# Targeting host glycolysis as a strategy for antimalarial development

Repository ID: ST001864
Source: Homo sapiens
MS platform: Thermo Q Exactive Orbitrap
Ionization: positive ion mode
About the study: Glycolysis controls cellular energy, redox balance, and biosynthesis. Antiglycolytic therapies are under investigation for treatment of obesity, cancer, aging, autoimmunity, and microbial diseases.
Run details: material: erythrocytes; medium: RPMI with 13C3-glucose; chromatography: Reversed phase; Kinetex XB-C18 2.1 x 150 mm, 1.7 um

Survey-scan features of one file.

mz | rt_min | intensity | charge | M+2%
152.115 | 0.36 | 5.7e4 | - | -
286.958 | 0.36 | 5.4e4 | - | -
236.957 | 0.36 | 5.2e4 | - | -
134.060 | 0.36 | 4.8e4 | - | -
85.041 | 0.36 | 4.7e4 | - | -
223.944 | 0.36 | 4.6e4 | - | -
170.081 | 0.37 | 5.0e4 | - | -
133.086 | 0.41 | 6.2e4 | - | -
185.129 | 0.42 | 4.8e4 | - | -
308.091 | 0.44 | 4.7e4 | - | -
67.055 | 0.45 | 4.9e4 | - | -
126.078 | 0.45 | 4.8e4 | - | -
144.139 | 0.46 | 4.7e4 | - | -
159.102 | 0.46 | 4.3e4 | - | -
135.928 | 0.47 | 5.2e4 | - | -
150.092 | 0.47 | 4.4e4 | - | -
97.077 | 0.50 | 4.8e4 | - | -
131.123 | 0.51 | 5.9e4 | - | -
175.076 | 0.51 | 4.7e4 | - | -
85.041 | 0.51 | 4.2e4 | - | -
155.118 | 0.52 | 5.6e4 | - | -
187.133 | 0.52 | 5.1e4 | - | -
155.934 | 0.52 | 4.2e4 | - | -
102.064 | 0.53 | 5.5e4 | - | -
85.041 | 0.59 | 4.8e4 | - | -
169.089 | 0.60 | 5.5e4 | - | -
157.061 | 0.60 | 5.1e4 | - | -
152.074 | 0.62 | 4.9e4 | - | -
87.064 | 0.62 | 4.4e4 | - | -
180.066 | 0.65 | 6.4e4 | - | -
236.957 | 0.70 | 6.9e4 | - | -
206.089 | 0.70 | 5.9e4 | - | -
143.118 | 0.70 | 5.9e4 | - | -
77.071 | 0.70 | 4.9e4 | - | -
419.316 | 0.71 | 6.7e4 | - | -
131.123 | 0.71 | 6.5e4 | - | -
193.930 | 0.71 | 6.3e4 | - | -
329.005 | 0.71 | 5.2e4 | - | -
183.078 | 0.72 | 1.8e5 | - | -
192.959 | 0.72 | 5.9e4 | - | -
